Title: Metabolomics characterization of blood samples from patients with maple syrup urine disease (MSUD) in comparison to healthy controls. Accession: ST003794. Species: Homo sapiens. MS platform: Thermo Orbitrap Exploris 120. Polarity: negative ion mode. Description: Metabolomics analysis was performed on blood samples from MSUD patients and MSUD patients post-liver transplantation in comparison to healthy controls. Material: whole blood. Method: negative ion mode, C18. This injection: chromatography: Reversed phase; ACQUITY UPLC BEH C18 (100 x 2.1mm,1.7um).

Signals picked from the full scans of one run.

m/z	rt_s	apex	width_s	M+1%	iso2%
280.8742	27	1.2e6	2	-	-
296.8481	27	1.2e6	2	-	-
241.0924	27	7.6e5	2	-	-
186.9176	27	7.5e5	2	-	-
282.8714	27	7.4e5	2	-	-
298.8452	27	7.3e5	2	-	-
140.9172	27	7.0e5	8	-	-
222.8679	27	5.7e5	2	-	-
444.7338	27	4.4e5	7	-	-
294.8036	27	2.3e6	2	-	-
278.8297	27	1.8e6	2	-	-
220.8708	27	1.6e6	2	-	-
163.9902	27	1.6e6	2	-	-
292.8274	27	1.5e6	3	-	-
236.8449	27	1.5e6	2	-	-
368.7563	27	1.4e6	2	-	-
212.0204	27	1.4e6	3	-	-
310.7984	27	1.3e6	3	-	-
179.0554	27	1.2e6	3	-	-
384.7308	27	1.1e6	2	-	-
294.8242	27	1.1e6	3	-	-
366.7595	27	1.0e6	2	-	-
442.6891	27	8.5e5	4	-	-
370.7536	27	8.4e5	2	-	-
382.7333	27	8.0e5	2	-	-
352.7824	27	7.8e5	4	-	-
426.7150	27	7.6e5	9	-	-
444.6865	27	6.8e5	2	-	-
502.6451	27	5.3e5	2	-	-
326.7722	27	5.3e5	3	-	-
312.7957	27	4.6e5	7	-	-
182.8339	27	4.2e5	3	-	-
296.8213	27	3.8e5	6	-	-
124.0064	28	3.5e6	3	-	-
189.0042	28	3.5e6	3	-	-
284.7749	28	3.5e6	8	-	-
268.8009	28	3.2e6	4	-	-
346.7748	28	2.3e6	9	-	-
282.7777	28	2.3e6	4	-	-
286.7720	28	2.2e6	8	-	-
266.8039	28	2.2e6	3	-	-
176.0089	28	2.1e6	2	-	-
210.8419	28	2.0e6	8	-	-
112.8948	28	1.9e6	4	-	-
270.7981	28	1.9e6	3	-	-
226.8159	28	1.8e6	8	-	-
154.8799	28	1.6e6	9	-	-
208.8448	28	1.6e6	7	-	-
300.7486	28	1.6e6	4	-	-
166.8598	28	1.4e6	7	-	-
168.8569	28	1.4e6	7	-	-
302.7458	28	1.4e6	4	-	-
224.8188	28	1.2e6	7	-	-
362.7489	28	1.2e6	9	-	-
110.0713	28	1.2e6	2	-	-
404.7333	28	1.2e6	4	-	-
209.0806	28	1.1e6	3	-	-
74.0236	28	1.1e6	3	-	-
138.9200	28	1.1e6	7	-	-
191.0013	28	1.0e6	3	-	-
298.7516	28	9.7e5	4	-	-
360.7518	28	9.5e5	8	-	-
272.7950	28	8.6e5	2	-	-
428.7120	28	8.3e5	3	-	-
212.8389	28	8.2e5	9	-	-
228.8130	28	8.2e5	2	-	-
288.7692	28	8.0e5	3	-	-
242.7900	28	7.8e5	2	-	-
342.7333	28	7.7e5	7	-	-
420.7073	28	7.5e5	8	-	-
402.7362	28	7.4e5	8	-	-
211.9703	28	7.3e5	4	-	-
364.7459	28	7.2e5	8	-	-
155.0586	28	6.8e5	2	-	-
344.7304	28	6.4e5	7	-	-
422.7044	28	6.4e5	3	-	-
360.7043	28	6.3e5	6	-	-
358.7073	28	6.2e5	3	-	-
407.8847	28	5.9e5	5	-	-
484.6728	28	5.9e5	3	-	-
72.0080	28	4.9e5	2	-	-
246.9633	28	4.2e5	3	-	-
328.7565	28	3.4e5	6	-	-
214.0481	28	3.2e6	4	-	-
188.0670	28	2.9e6	2	-	-
189.9882	28	2.8e6	3	-	-
113.0346	28	2.7e6	3	-	-
218.0778	28	2.0e6	2	-	-
191.0667	28	2.0e6	2	-	-
114.0186	28	2.0e6	3	-	-
167.0221	28	1.9e6	2	-	-
228.8605	28	1.8e6	10	-	-
203.0200	28	1.8e6	3	-	-
181.0378	28	1.5e6	2	-	-
127.0503	28	1.4e6	2	-	-
191.9854	28	7.8e5	3	-	-
275.9939	28	7.8e5	7	-	-
471.8819	28	7.3e5	2	-	-
205.0170	28	7.1e5	3	-	-
409.8820	28	6.8e5	3	-	-
190.0383	28	6.6e5	4	-	-
181.9654	28	6.5e5	2	-	-
272.0072	28	6.1e5	3	-	-
170.8541	28	5.9e5	7	-	-
277.9911	28	5.7e5	2	-	-
393.9075	28	5.4e5	3	-	-
391.9111	28	5.3e5	3	-	-
99.9247	28	5.1e5	2	-	-
291.9678	28	4.7e5	2	-	-
350.7858	28	4.4e5	7	-	-
244.8346	28	4.2e5	7	-	-
128.8912	28	4.1e5	5	-	-
260.9790	28	3.1e5	3	-	-
170.8325	29	3.4e6	2	-	-
266.0046	29	3.1e6	2	-	-
292.0722	29	2.9e6	2	9	31
225.9860	29	2.8e6	3	-	-
168.8355	29	2.8e6	2	-	-
181.0710	29	2.6e6	2	-	-
168.0271	29	2.6e6	2	-	-
202.0828	29	2.3e6	3	-	-
164.8353	29	2.3e6	3	-	-
206.0010	29	2.1e6	2	-	-
172.8294	29	2.0e6	2	-	-
135.8938	29	2.0e6	2	-	-
287.9867	29	1.9e6	2	-	-
300.0487	29	1.7e6	3	-	-
275.0539	29	1.7e6	2	-	-
232.0936	29	1.6e6	3	-	-
230.8576	29	1.3e6	9	-	-
227.9832	29	1.2e6	2	-	-
189.0342	29	1.2e6	2	-	-
259.1047	29	1.2e6	2	-	-
354.0722	29	1.2e6	2	-	-
155.8648	29	1.1e6	2	-	-
241.9601	29	1.1e6	2	-	-
219.9780	29	1.1e6	3	-	-
244.0225	29	1.1e6	2	-	-
219.0617	29	1.1e6	2	-	-
189.0510	29	9.4e5	2	-	-
303.9604	29	8.3e5	2	-	-
345.9450	29	8.1e5	2	-	-
174.8280	29	7.7e5	2	-	-
361.9192	29	7.1e5	2	-	-
246.0729	29	7.0e5	2	-	-
337.9942	29	6.9e5	3	-	-
165.0397	29	6.9e5	2	-	-
283.9449	29	6.8e5	4	-	-
299.9188	29	6.7e5	2	-	-
152.9950	29	6.5e5	2	-	-
286.9703	29	5.9e5	9	-	-
397.9494	29	5.7e5	2	-	-
221.9752	29	4.8e5	2	-	-
243.9573	29	4.8e5	3	-	-
407.9450	29	4.7e5	2	-	-
587.0285	29	4.5e5	2	-	-
316.9807	29	4.0e5	5	-	-
529.8402	29	3.9e5	3	-	-
301.9159	29	3.9e5	2	-	-
237.9884	29	3.8e5	3	-	-
176.0426	29	3.7e5	4	-	-
302.1008	29	3.1e5	4	-	-
187.0372	29	3.9e6	2	-	-
199.8044	29	3.0e6	2	-	-
120.0114	29	2.8e6	3	-	-
212.0617	29	2.7e6	2	-	-
232.0467	29	2.4e6	2	-	-
205.0824	29	2.4e6	2	-	-
229.0115	29	2.1e6	11	-	-
445.0525	29	2.0e6	2	-	-
565.0468	29	1.7e6	3	20	-
346.9913	29	1.3e6	9	-	-
272.0653	29	9.7e5	2	-	-
290.8137	29	9.2e5	9	-	-
294.0471	29	8.4e5	2	-	-
234.0437	29	7.1e5	2	-	-
137.8909	29	6.8e5	2	-	-
158.8458	29	6.0e5	2	-	-
455.9082	29	5.3e5	3	-	-
701.9878	29	5.2e5	2	-	-
306.7877	29	4.0e5	8	-	-
348.9881	29	3.6e5	7	-	-
400.6916	29	3.2e5	3	-	-
628.0555	30	3.1e6	2	22	-
260.0887	30	1.7e6	4	-	-
366.0568	30	1.3e6	2	-	-
523.0759	30	1.2e6	2	-	-
343.9944	30	1.2e6	2	-	-
579.0260	30	9.6e5	3	-	-
246.1093	30	7.8e5	4	-	-
686.0138	30	7.3e5	2	-	-
644.0296	30	7.0e5	2	-	-
253.1304	30	6.3e5	2	-	-
273.1204	30	4.0e5	3	-	-
262.1043	30	3.9e5	2	-	-
387.1629	30	3.7e5	2	-	-
187.0186	30	2.3e6	2	-	-
203.0668	30	2.0e6	3	-	-
233.0775	30	1.9e6	3	-	-
130.0612	30	8.7e5	2	-	-
219.0983	30	6.7e5	2	-	-
119.9460	30	4.6e5	7	-	-
347.0747	31	2.3e6	2	-	-
189.0875	31	1.2e6	2	-	-
266.0703	31	8.6e5	2	-	-
321.2060	31	8.6e5	2	-	-
349.0717	31	8.3e5	3	-	-
159.0766	31	8.2e5	2	-	-
114.0550	31	6.8e5	8	-	-
426.0221	31	6.3e5	3	-	-
290.0993	31	4.9e5	2	-	-
205.8393	31	4.0e5	3	-	-
322.0443	31	2.7e6	2	-	-
540.0531	31	2.2e6	2	-	-
380.9869	31	2.1e6	2	-	-
384.0321	31	1.0e6	2	-	-
177.0333	31	9.8e5	2	-	-
208.0723	31	9.7e5	3	-	-
247.0935	31	9.3e5	6	-	-
274.1046	31	8.5e5	3	-	-
442.9869	31	8.2e5	5	-	-
404.0139	31	8.2e5	3	-	-
613.1392	31	8.0e5	2	-	-
261.0727	31	7.8e5	7	-	-
402.9690	31	7.7e5	2	-	-
331.1257	31	7.1e5	2	-	-
382.9832	31	7.1e5	2	-	-
216.0985	31	7.0e5	4	-	-
420.0090	31	6.5e5	4	-	-
132.0115	31	5.9e5	2	-	-
304.1148	31	5.4e5	2	-	-
207.8363	31	3.6e5	5	-	-
173.0924	32	1.9e6	3	-	-
155.0090	32	1.5e6	3	-	-
199.0372	32	1.3e6	2	-	-
386.0167	32	1.1e6	2	-	-
211.0008	32	1.0e6	3	-	-
322.1141	32	1.0e6	4	-	-
344.0320	32	9.6e5	2	-	-
347.0396	32	8.4e5	2	-	-
230.1144	32	7.3e5	3	-	-
244.1301	32	6.8e5	2	-	-
152.0344	32	6.3e5	3	-	-
217.1189	32	5.0e5	5	-	-
112.9846	32	3.8e6	4	-	-
110.0237	32	1.8e6	6	-	-
289.0678	32	9.5e5	6	-	-
192.9892	32	8.1e5	3	-	-
134.0463	32	7.3e5	4	-	-
128.9586	32	7.3e5	3	-	-
302.7931	32	6.9e5	9	-	-
94.9418	32	6.0e5	9	-	-
294.8037	32	5.5e5	2	-	-
418.7103	32	5.2e5	7	-	-
278.8296	32	5.2e5	3	-	-
112.0223	32	4.6e5	5	-	-
234.8477	32	3.9e5	3	-	-
486.7180	32	3.5e5	8	-	-
478.6658	32	3.2e5	6	-	-
206.0487	32	3.0e5	4	-	-
288.8165	32	2.7e6	9	-	-
142.9742	32	2.6e6	12	-	-
172.8986	32	2.6e6	11	-	-
286.8193	32	2.5e6	10	-	-
228.0639	32	2.4e6	9	-	-
173.0042	32	2.2e6	6	-	-
348.7718	32	1.3e6	8	-	-
288.9222	32	1.2e6	7	-	-
286.9250	32	1.1e6	7	-	-
94.9075	32	7.5e5	9	-	-
138.9138	32	7.2e5	11	-	-
406.7302	32	6.5e5	8	-	-
422.7516	32	6.3e5	9	-	-
466.7334	32	6.3e5	8	-	-
187.1082	32	6.2e5	5	-	-
78.9446	32	6.1e5	13	-	-
388.7596	32	5.8e5	5	-	-
410.7721	32	4.8e5	8	-	-
163.9902	32	4.3e5	3	-	-
181.9653	32	4.2e5	3	-	-
386.7625	32	3.8e5	3	-	-
412.7857	32	3.6e5	3	-	-
184.8311	32	3.3e5	6	-	-
214.8835	33	3.7e6	9	-	-
332.8455	33	2.9e6	5	-	-
272.8426	33	2.8e6	9	-	-
348.8194	33	2.2e6	6	-	-
334.8421	33	1.9e6	5	-	-
344.7777	33	1.7e6	9	-	-
330.8007	33	1.6e6	8	-	-
408.7747	33	1.5e6	4	-	-
328.8040	33	1.4e6	8	-	-
390.8040	33	1.2e6	4	-	-
256.8763	33	1.0e6	5	-	-
292.8582	33	1.0e6	10	-	-
392.8007	33	9.5e5	5	-	-
304.7904	33	9.3e5	8	-	-
332.7978	33	9.0e5	9	-	-
216.8805	33	8.5e5	8	-	-
152.0224	33	8.0e5	6	-	-
274.8397	33	8.0e5	9	-	-
238.0248	33	7.6e5	6	-	-
248.8633	33	7.6e5	5	-	-
455.9080	33	6.4e5	2	-	-
366.7903	33	5.9e5	11	-	-
482.7073	33	5.9e5	5	-	-
428.7595	33	5.8e5	4	-	-
468.7778	33	5.4e5	10	-	-
251.0048	33	5.0e5	5	-	-
450.7592	33	5.0e5	4	-	-
488.7153	33	4.7e5	8	-	-
188.9994	33	4.5e5	5	-	-
486.6708	33	4.2e5	3	-	-
394.7980	33	4.1e5	4	-	-
172.0106	33	4.1e5	5	-	-
413.9238	33	3.8e5	2	-	-
229.0226	33	3.7e5	6	-	-
252.9455	33	3.5e5	8	-	-
402.6885	33	3.4e5	4	-	-
270.8455	33	2.7e6	9	-	-
350.8164	33	1.5e6	6	-	-
406.7777	33	1.5e6	5	-	-
283.0684	33	1.4e6	6	-	-
410.8194	33	1.3e6	6	-	-
197.9699	33	1.1e6	10	-	-
298.0697	33	8.5e5	7	-	-
430.7567	33	7.3e5	8	-	-
250.8605	33	6.7e5	4	-	-
515.9108	33	6.4e5	3	-	-
452.8042	33	6.4e5	4	-	-
453.9109	33	5.7e5	7	-	-
469.8846	33	5.4e5	7	-	-
407.9448	33	5.4e5	3	-	-
372.7981	33	5.2e5	6	-	-
354.8274	33	5.2e5	9	-	-
397.9493	33	5.1e5	4	-	-
470.7753	33	4.9e5	2	-	-
317.9291	33	4.1e5	5	-	-
72.9920	33	3.8e5	7	-	-
490.7600	33	3.7e5	3	-	-
145.0576	33	3.2e5	4	-	-
140.0109	34	3.7e6	11	-	-
136.9167	34	2.3e6	11	-	-
290.8610	34	2.1e6	10	-	-
276.8840	34	2.0e6	6	-	-
287.9867	34	1.3e6	4	-	-
122.9843	34	9.2e5	2	-	-
252.9049	34	8.5e5	4	-	-
395.9524	34	8.4e5	5	-	-
364.7930	34	7.4e5	9	-	-
185.0561	34	7.4e5	7	-	-
187.0718	34	6.7e5	4	-	-
160.0607	34	5.7e5	4	-	-
411.9265	34	5.6e5	9	-	-
140.0344	34	5.0e5	4	-	-
196.0540	34	4.5e5	3	-	-
310.8636	34	4.4e5	8	-	-
231.0982	34	4.2e5	5	-	-
218.9323	34	3.0e5	2	-	-
251.9890	34	1.4e6	5	-	-
191.0192	34	1.2e6	4	-	-
318.8764	34	1.1e6	4	-	-
259.9707	34	1.0e6	4	-	-
200.0559	34	9.9e5	5	-	-
424.7490	34	9.2e5	5	-	-
188.0558	34	8.6e5	4	-	-
190.9723	34	8.6e5	5	-	-
204.9411	34	7.8e5	13	-	-
457.9526	34	7.7e5	5	-	-
112.0394	34	7.5e5	3	-	-
378.0121	34	5.8e5	4	-	-
116.0343	34	5.8e5	7	-	-
396.8424	34	5.6e5	3	-	-
412.8167	34	5.4e5	6	-	-
199.9670	34	5.0e5	11	-	-
273.9710	34	4.7e5	8	-	-
290.0880	34	4.3e5	4	-	-
379.9292	34	4.1e5	2	-	-
187.9905	34	3.9e5	6	-	-
281.9787	34	3.3e5	4	-	-
253.9811	34	3.2e5	3	-	-
136.8907	35	3.4e6	6	-	-
88.0393	35	3.2e6	11	-	-
314.9051	35	2.9e6	4	-	-
198.9173	35	2.5e6	6	-	-
155.8647	35	1.7e6	6	-	-
342.0437	35	1.5e6	5	-	-
394.8454	35	1.4e6	6	-	-
135.8938	35	1.3e6	5	-	-
365.0498	35	1.2e6	4	-	-
448.0170	35	1.2e6	3	-	-
354.0721	35	1.1e6	4	-	-
456.8462	35	1.0e6	3	-	-
252.9730	35	9.3e5	4	-	-
303.0832	35	8.9e5	5	-	-
408.9914	35	8.6e5	6	-	-
404.0531	35	6.9e5	2	-	-
237.9884	35	6.4e5	5	-	-
218.0666	35	6.1e5	2	-	-
247.9940	35	5.8e5	6	-	-
